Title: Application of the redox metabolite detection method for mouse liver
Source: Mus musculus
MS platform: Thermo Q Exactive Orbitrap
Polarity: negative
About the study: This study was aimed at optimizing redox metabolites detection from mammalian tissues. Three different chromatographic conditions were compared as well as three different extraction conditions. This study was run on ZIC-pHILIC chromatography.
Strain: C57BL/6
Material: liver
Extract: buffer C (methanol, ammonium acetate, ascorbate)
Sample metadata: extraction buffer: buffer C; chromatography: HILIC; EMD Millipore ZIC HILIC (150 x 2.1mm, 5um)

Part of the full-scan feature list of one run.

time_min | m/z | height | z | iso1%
1.83 | 441.253 | 2.7e4 | - | -
1.84 | 309.280 | 1.7e5 | 1 | 18
1.84 | 864.546 | 1.6e5 | 1 | 50
1.84 | 872.603 | 8.1e4 | - | -
1.84 | 509.289 | 7.6e4 | - | -
1.84 | 313.079 | 7.6e4 | - | -
1.84 | 116.934 | 7.1e4 | - | -
1.84 | 96.287 | 6.9e4 | - | -
1.84 | 93.621 | 6.0e4 | - | -
1.84 | 719.468 | 5.5e4 | - | -
1.84 | 536.505 | 5.4e4 | 1 | 30
1.84 | 768.552 | 4.4e4 | - | -
1.84 | 832.576 | 4.2e4 | - | -
1.84 | 814.529 | 4.1e4 | - | -
1.84 | 323.169 | 3.7e4 | - | -
1.84 | 96.399 | 3.3e4 | - | -
1.84 | 355.265 | 3.2e4 | - | -
1.84 | 93.732 | 2.8e4 | - | -
1.84 | 169.992 | 2.6e4 | - | -
1.84 | 433.225 | 2.6e4 | - | -
1.84 | 429.375 | 2.3e4 | - | -
1.84 | 333.153 | 2.0e4 | - | -
1.86 | 695.469 | 6.2e4 | 1 | 52
1.86 | 267.144 | 5.5e4 | - | -
1.86 | 894.591 | 1.6e5 | 1 | 54
1.86 | 714.512 | 1.6e5 | 1 | 38
1.86 | 555.274 | 9.7e4 | - | -
1.86 | 307.264 | 9.4e4 | - | -
1.86 | 130.931 | 7.1e4 | - | -
1.86 | 347.187 | 6.5e4 | - | -
1.86 | 804.555 | 6.2e4 | 1 | 51
1.86 | 507.273 | 5.3e4 | - | -
1.86 | 721.484 | 5.2e4 | - | -
1.86 | 96.285 | 4.9e4 | - | -
1.86 | 93.619 | 4.6e4 | - | -
1.86 | 712.496 | 4.5e4 | - | -
1.86 | 285.222 | 3.2e4 | - | -
1.86 | 723.497 | 2.8e4 | - | -
1.86 | 745.481 | 2.8e4 | - | -
1.86 | 531.273 | 2.8e4 | - | -
1.86 | 93.019 | 2.8e4 | - | -
1.86 | 332.268 | 2.8e4 | - | -
1.86 | 149.010 | 2.7e4 | - | -
1.86 | 183.012 | 2.6e4 | - | -
1.86 | 361.203 | 2.4e4 | - | -
1.86 | 96.397 | 2.4e4 | - | -
1.86 | 321.174 | 2.0e4 | - | -
1.88 | 377.197 | 1.2e5 | 1 | 23
1.88 | 321.220 | 5.9e4 | - | -
1.89 | 305.249 | 1.6e5 | 1 | 24
1.89 | 767.548 | 1.3e5 | - | -
1.89 | 697.485 | 1.2e5 | 1 | 66
1.89 | 756.560 | 8.7e4 | 1 | 54
1.89 | 90.952 | 8.4e4 | - | -
1.89 | 363.182 | 7.2e4 | 1 | 34
1.89 | 699.500 | 6.3e4 | 1 | 41
1.89 | 780.560 | 4.5e4 | - | -
1.89 | 330.252 | 4.3e4 | - | -
1.89 | 132.929 | 3.5e4 | - | -
1.89 | 309.223 | 3.5e4 | - | -
1.89 | 131.071 | 3.3e4 | - | -
1.89 | 268.236 | 3.2e4 | - | -
1.89 | 299.259 | 3.1e4 | - | -
1.89 | 510.292 | 3.0e4 | - | -
1.89 | 127.040 | 3.0e4 | - | -
1.89 | 335.060 | 2.9e4 | - | -
1.89 | 669.452 | 2.9e4 | - | -
1.89 | 330.175 | 2.6e4 | - | -
1.89 | 674.488 | 2.6e4 | - | -
1.89 | 391.248 | 2.6e4 | - | -
1.89 | 180.034 | 2.4e4 | - | -
1.89 | 93.730 | 2.3e4 | - | -
1.89 | 359.281 | 2.2e4 | - | -
1.89 | 293.143 | 2.2e4 | - | -
1.89 | 343.322 | 2.2e4 | - | -
1.89 | 241.057 | 2.1e4 | - | -
1.91 | 295.228 | 2.6e4 | - | -
1.91 | 671.468 | 1.4e5 | 1 | 50
1.91 | 336.327 | 8.9e4 | 1 | 33
1.91 | 297.244 | 5.7e4 | - | -
1.91 | 278.221 | 5.4e4 | - | -
1.91 | 415.250 | 3.8e4 | - | -
1.91 | 153.992 | 3.6e4 | - | -
1.91 | 378.139 | 3.4e4 | - | -
1.91 | 240.059 | 3.1e4 | - | -
1.91 | 271.228 | 3.0e4 | - | -
1.91 | 251.096 | 3.0e4 | - | -
1.91 | 75.045 | 2.8e4 | - | -
1.91 | 474.690 | 2.8e4 | - | -
1.91 | 337.216 | 2.5e4 | - | -
1.91 | 333.171 | 2.2e4 | - | -
1.91 | 308.268 | 2.2e4 | - | -
1.93 | 400.217 | 3.9e4 | - | -
1.93 | 295.138 | 2.8e4 | - | -
1.94 | 90.954 | 1.1e5 | - | -
1.94 | 302.221 | 7.2e4 | - | -
1.94 | 248.080 | 6.4e4 | - | -
1.94 | 372.186 | 6.3e4 | 1 | 7
1.94 | 393.192 | 6.1e4 | 1 | 13
1.94 | 269.212 | 4.3e4 | 1 | 16
1.94 | 346.170 | 3.4e4 | - | -
1.94 | 396.185 | 2.8e4 | - | -
1.94 | 402.233 | 2.7e4 | - | -
1.94 | 315.291 | 2.5e4 | - | -
1.94 | 315.197 | 2.5e4 | - | -
1.94 | 159.103 | 2.5e4 | - | -
1.94 | 379.177 | 2.4e4 | - | -
1.94 | 344.154 | 2.3e4 | - | -
1.94 | 365.198 | 2.2e4 | - | -
1.96 | 793.547 | 1.1e5 | - | -
1.96 | 794.559 | 9.8e4 | - | -
1.96 | 223.028 | 9.5e4 | - | -
1.96 | 236.096 | 7.8e4 | - | -
1.96 | 375.276 | 7.8e4 | 1 | 27
1.96 | 331.192 | 5.1e4 | - | -
1.96 | 499.308 | 5.1e4 | 1 | 39
1.96 | 125.900 | 4.5e4 | - | -
1.96 | 343.249 | 4.4e4 | - | -
1.96 | 251.202 | 4.2e4 | - | -
1.96 | 299.202 | 4.2e4 | - | -
1.96 | 298.979 | 3.4e4 | - | -
1.96 | 355.249 | 3.3e4 | - | -
1.96 | 162.023 | 3.3e4 | - | -
1.96 | 358.170 | 3.1e4 | - | -
1.96 | 758.573 | 3.1e4 | - | -
1.96 | 223.170 | 3.0e4 | - | -
1.96 | 494.295 | 3.0e4 | - | -
1.96 | 91.178 | 2.6e4 | - | -
1.96 | 283.192 | 2.5e4 | - | -
1.96 | 223.076 | 2.4e4 | - | -
1.96 | 237.186 | 2.4e4 | - | -
1.96 | 476.248 | 2.4e4 | - | -
1.96 | 370.170 | 2.3e4 | - | -
1.96 | 545.271 | 2.1e4 | - | -
1.98 | 568.269 | 9.7e4 | - | -
1.98 | 307.203 | 3.4e4 | - | -
1.98 | 643.291 | 2.0e4 | - | -
1.99 | 239.060 | 1.6e5 | - | -
1.99 | 763.566 | 1.6e5 | - | -
1.99 | 371.244 | 1.1e5 | - | -
1.99 | 524.299 | 1.0e5 | - | -
1.99 | 269.176 | 7.2e4 | - | -
1.99 | 359.244 | 5.2e4 | - | -
1.99 | 251.165 | 2.6e4 | - | -
1.99 | 112.040 | 2.4e4 | - | -
1.99 | 311.223 | 2.4e4 | - | -
1.99 | 382.170 | 2.3e4 | - | -
1.99 | 335.223 | 2.1e4 | - | -
1.99 | 343.260 | 2.1e4 | - | -
2.01 | 544.268 | 9.4e4 | - | -
2.01 | 483.313 | 2.0e4 | - | -
2.01 | 595.290 | 5.9e4 | 1 | 37
2.01 | 673.485 | 4.9e4 | - | -
2.01 | 612.391 | 4.6e4 | 1 | 32
2.01 | 283.256 | 3.6e4 | - | -
2.01 | 569.273 | 3.4e4 | - | -
2.01 | 726.512 | 3.2e4 | - | -
2.01 | 255.247 | 2.3e4 | - | -
2.01 | 269.139 | 2.3e4 | - | -
2.01 | 299.027 | 2.1e4 | - | -
2.01 | 469.297 | 2.0e4 | - | -
2.03 | 496.274 | 1.8e5 | 1 | 38
2.03 | 610.375 | 2.4e4 | - | -
2.04 | 476.279 | 1.7e5 | 1 | 29
2.04 | 197.118 | 6.9e4 | - | -
2.04 | 597.306 | 6.0e4 | 1 | 32
2.04 | 351.055 | 5.3e4 | - | -
2.04 | 357.265 | 4.1e4 | - | -
2.04 | 153.092 | 3.8e4 | - | -
2.04 | 223.134 | 3.5e4 | - | -
2.04 | 607.345 | 3.0e4 | - | -
2.04 | 349.003 | 2.9e4 | - | -
2.04 | 252.161 | 2.8e4 | - | -
2.04 | 616.474 | 2.7e4 | - | -
2.04 | 369.229 | 2.7e4 | - | -
2.04 | 608.358 | 2.6e4 | - | -
2.04 | 587.367 | 2.5e4 | - | -
2.04 | 260.096 | 2.4e4 | - | -
2.04 | 372.248 | 2.2e4 | - | -
2.06 | 461.268 | 3.5e4 | - | -
2.06 | 632.356 | 2.5e4 | - | -
2.06 | 571.290 | 1.8e5 | - | -
2.06 | 438.271 | 1.1e5 | 1 | 16
2.06 | 764.569 | 7.4e4 | - | -
2.06 | 226.181 | 6.9e4 | - | -
2.06 | 463.284 | 6.8e4 | - | -
2.06 | 329.191 | 6.8e4 | 1 | 32
2.06 | 240.161 | 6.6e4 | - | -
2.06 | 459.252 | 5.6e4 | - | -
2.06 | 183.139 | 4.9e4 | - | -
2.06 | 455.317 | 3.7e4 | - | -
2.06 | 237.150 | 3.2e4 | - | -
2.06 | 542.326 | 2.5e4 | - | -
2.06 | 319.192 | 2.5e4 | - | -
2.06 | 292.192 | 2.4e4 | - | -
2.06 | 267.160 | 2.4e4 | - | -
2.06 | 236.078 | 2.3e4 | - | -
2.06 | 267.197 | 2.2e4 | - | -
2.06 | 464.315 | 2.1e4 | - | -
2.06 | 235.134 | 2.0e4 | - | -
2.08 | 606.342 | 1.1e5 | - | -
2.08 | 307.213 | 4.1e4 | - | -
2.08 | 472.315 | 3.1e4 | - | -
2.08 | 598.373 | 2.3e4 | - | -
2.09 | 570.343 | 8.7e4 | 1 | 27
2.09 | 226.145 | 7.9e4 | - | -
2.09 | 631.351 | 4.4e4 | - | -
2.09 | 481.236 | 3.8e4 | - | -
2.09 | 419.257 | 2.8e4 | - | -
2.09 | 221.155 | 2.8e4 | - | -
2.09 | 389.255 | 2.7e4 | - | -
2.09 | 510.253 | 2.6e4 | - | -
2.09 | 127.040 | 2.6e4 | - | -
2.09 | 213.143 | 2.3e4 | - | -
2.09 | 464.992 | 2.2e4 | - | -
2.09 | 520.340 | 2.1e4 | - | -
2.09 | 462.274 | 2.1e4 | - | -
2.11 | 239.165 | 3.7e4 | - | -
2.11 | 481.313 | 1.8e5 | 1 | 21
2.11 | 501.322 | 1.6e5 | 1 | 40
2.11 | 479.298 | 1.6e5 | - | -
2.11 | 450.263 | 9.1e4 | 1 | 28
2.11 | 457.236 | 8.2e4 | - | -
2.11 | 559.336 | 6.1e4 | - | -
2.11 | 572.294 | 5.8e4 | - | -
2.11 | 522.357 | 5.6e4 | 1 | 36
2.11 | 431.218 | 5.5e4 | - | -
2.11 | 113.061 | 4.7e4 | - | -
2.11 | 407.221 | 4.4e4 | - | -
2.11 | 149.010 | 4.2e4 | - | -
2.11 | 485.291 | 3.7e4 | - | -
2.11 | 125.097 | 3.7e4 | - | -
2.11 | 518.325 | 3.6e4 | - | -
2.11 | 277.145 | 3.6e4 | - | -
2.11 | 387.239 | 3.6e4 | - | -
2.11 | 182.989 | 3.4e4 | - | -
2.11 | 253.145 | 3.4e4 | - | -
2.11 | 182.010 | 3.4e4 | - | -
2.11 | 199.134 | 3.2e4 | - | -
2.11 | 602.310 | 3.2e4 | 1 | 20
2.11 | 379.141 | 2.9e4 | - | -
2.11 | 169.992 | 2.8e4 | - | -
2.11 | 75.045 | 2.7e4 | - | -
2.11 | 163.077 | 2.7e4 | - | -
2.11 | 232.993 | 2.6e4 | - | -
2.11 | 339.327 | 2.6e4 | - | -
2.11 | 502.292 | 2.5e4 | - | -
2.11 | 492.310 | 2.4e4 | - | -
2.11 | 105.056 | 2.3e4 | - | -
2.11 | 343.213 | 2.3e4 | - | -
2.11 | 283.155 | 2.3e4 | - | -
2.11 | 401.219 | 2.2e4 | - | -
2.11 | 455.219 | 2.1e4 | - | -
2.11 | 270.208 | 2.1e4 | - | -
2.11 | 213.150 | 2.0e4 | - | -
2.13 | 556.282 | 3.8e4 | - | -
2.13 | 436.284 | 2.4e4 | - | -
2.13 | 460.257 | 2.2e4 | - | -
2.13 | 485.328 | 2.1e4 | - | -
2.14 | 494.326 | 1.5e5 | 1 | 31
2.14 | 169.124 | 1.0e5 | - | -
2.14 | 578.311 | 5.6e4 | 1 | 17
2.14 | 243.103 | 4.8e4 | - | -
2.14 | 540.331 | 4.5e4 | - | -
2.14 | 180.019 | 3.8e4 | - | -
2.14 | 136.040 | 2.7e4 | - | -
2.14 | 290.143 | 2.5e4 | - | -
2.14 | 236.105 | 2.4e4 | - | -
2.14 | 269.139 | 2.4e4 | - | -
2.14 | 255.160 | 2.3e4 | - | -
2.14 | 254.140 | 2.3e4 | - | -
2.14 | 327.191 | 2.2e4 | - | -
2.14 | 281.140 | 2.2e4 | - | -
2.14 | 542.346 | 2.1e4 | - | -
2.14 | 466.294 | 2.1e4 | - | -
2.16 | 500.296 | 6.1e4 | - | -
2.16 | 554.312 | 1.9e5 | 1 | 31
2.16 | 471.312 | 8.8e4 | - | -
2.16 | 464.278 | 6.2e4 | - | -
2.16 | 166.041 | 5.7e4 | - | -
2.16 | 173.118 | 4.4e4 | - | -
2.16 | 249.171 | 3.8e4 | - | -
2.16 | 333.008 | 3.7e4 | - | -
2.16 | 294.135 | 3.3e4 | - | -
2.16 | 250.064 | 2.9e4 | - | -
2.16 | 458.240 | 2.5e4 | - | -
2.16 | 364.180 | 2.4e4 | - | -
2.16 | 247.134 | 2.1e4 | - | -
2.19 | 233.076 | 6.3e4 | - | -
2.19 | 125.900 | 4.2e4 | - | -
2.19 | 457.333 | 3.9e4 | - | -
2.19 | 345.265 | 3.3e4 | - | -
2.19 | 198.114 | 3.1e4 | - | -
2.19 | 221.182 | 2.8e4 | - | -
2.19 | 789.531 | 2.6e4 | - | -
2.19 | 125.024 | 2.4e4 | - | -
2.19 | 595.352 | 2.2e4 | - | -
2.19 | 93.001 | 2.2e4 | - | -
2.21 | 297.171 | 1.0e5 | 2 | 42
2.21 | 214.181 | 5.1e4 | - | -
2.21 | 411.242 | 4.6e4 | - | -
2.21 | 242.160 | 4.3e4 | - | -
2.21 | 468.250 | 4.3e4 | - | -
2.21 | 395.055 | 4.1e4 | - | -
2.21 | 337.039 | 3.4e4 | - | -
2.21 | 242.140 | 3.4e4 | - | -
2.21 | 647.346 | 3.3e4 | - | -
2.21 | 207.139 | 3.1e4 | - | -
2.21 | 332.037 | 3.0e4 | - | -
2.21 | 445.234 | 2.4e4 | - | -
2.21 | 542.309 | 2.4e4 | - | -
2.24 | 142.100 | 3.2e4 | - | -
2.24 | 191.108 | 3.0e4 | - | -
2.24 | 264.073 | 2.8e4 | - | -
2.24 | 528.295 | 2.7e4 | - | -
2.24 | 207.103 | 2.0e4 | - | -
2.26 | 517.283 | 5.7e4 | - | -
2.26 | 431.231 | 1.0e5 | - | -
2.26 | 345.208 | 6.6e4 | 1 | 27
2.26 | 305.161 | 4.3e4 | - | -
2.26 | 341.282 | 3.9e4 | - | -
2.26 | 249.070 | 3.0e4 | - | -
2.26 | 268.236 | 2.8e4 | - | -
2.26 | 109.041 | 2.8e4 | - | -
2.26 | 359.187 | 2.6e4 | - | -
2.26 | 141.056 | 2.5e4 | - | -
2.26 | 115.004 | 2.5e4 | - | -
2.26 | 285.207 | 2.4e4 | - | -
2.26 | 113.097 | 2.4e4 | - | -
2.26 | 100.040 | 2.3e4 | - | -
2.28 | 361.203 | 1.7e5 | 1 | 25
2.28 | 401.102 | 2.9e4 | - | -
2.28 | 239.129 | 2.8e4 | - | -
2.28 | 277.156 | 2.7e4 | - | -
2.29 | 186.114 | 1.9e5 | - | -
2.29 | 487.307 | 1.4e5 | 1 | 38
2.29 | 207.058 | 1.3e5 | 1 | 18
2.29 | 96.977 | 1.1e5 | - | -
2.29 | 159.103 | 4.3e4 | - | -
2.29 | 288.620 | 4.2e4 | 2 | 34
2.29 | 489.323 | 3.8e4 | 1 | 35
2.29 | 187.007 | 3.6e4 | - | -
2.29 | 167.108 | 3.2e4 | - | -
2.29 | 296.164 | 3.1e4 | - | -
2.29 | 256.156 | 3.0e4 | - | -
2.29 | 305.187 | 3.0e4 | - | -
2.29 | 140.978 | 2.9e4 | - | -
2.29 | 213.016 | 2.3e4 | - | -
2.29 | 251.165 | 2.3e4 | - | -
2.31 | 473.328 | 9.7e4 | 1 | 32
2.31 | 536.267 | 5.9e4 | 1 | 27
2.31 | 320.151 | 5.5e4 | - | -
2.31 | 130.096 | 2.1e4 | - | -
2.31 | 293.143 | 2.0e4 | - | -
2.34 | 243.171 | 7.6e4 | - | -
2.34 | 228.160 | 4.7e4 | - | -
2.34 | 225.008 | 4.3e4 | - | -
2.34 | 125.900 | 4.0e4 | - | -
2.34 | 199.134 | 3.0e4 | - | -
2.34 | 252.080 | 2.8e4 | - | -
2.35 | 411.133 | 4.0e4 | - | -
2.36 | 268.155 | 6.9e4 | - | -
2.36 | 257.176 | 6.6e4 | - | -
2.36 | 188.039 | 5.7e4 | - | -
2.36 | 162.023 | 3.6e4 | - | -
2.36 | 266.140 | 2.7e4 | - | -
2.36 | 106.041 | 2.3e4 | - | -
2.39 | 145.077 | 9.9e4 | - | -
2.39 | 216.124 | 4.9e4 | - | -
2.39 | 263.140 | 4.7e4 | - | -
2.39 | 360.240 | 2.8e4 | - | -
2.39 | 185.028 | 2.3e4 | - | -
2.39 | 379.060 | 2.3e4 | - | -
2.40 | 264.636 | 2.9e4 | - | -
2.40 | 649.361 | 2.4e4 | - | -
2.41 | 365.234 | 1.2e5 | 1 | 28
2.41 | 251.086 | 8.0e4 | - | -
2.41 | 228.124 | 7.1e4 | - | -
2.41 | 391.604 | 4.5e4 | - | -
2.41 | 182.989 | 3.7e4 | - | -
2.41 | 96.985 | 3.3e4 | - | -
2.41 | 363.218 | 2.8e4 | - | -
2.41 | 349.239 | 2.8e4 | - | -
2.41 | 364.188 | 2.6e4 | - | -
2.41 | 378.242 | 2.4e4 | - | -
2.41 | 213.113 | 2.3e4 | - | -
2.41 | 379.141 | 2.3e4 | - | -
2.41 | 383.084 | 2.1e4 | - | -
2.41 | 169.992 | 2.0e4 | - | -
2.43 | 278.107 | 4.8e4 | - | -
2.43 | 513.665 | 4.0e4 | 2 | 86
2.43 | 229.156 | 1.5e5 | - | -
2.43 | 514.673 | 1.0e5 | 2 | 55
2.43 | 182.046 | 9.2e4 | - | -
2.43 | 193.035 | 8.1e4 | - | -
2.43 | 242.140 | 8.1e4 | - | -
2.43 | 329.668 | 7.8e4 | - | -
2.43 | 315.023 | 6.7e4 | - | -
2.43 | 149.061 | 6.2e4 | - | -
2.43 | 407.281 | 6.1e4 | - | -
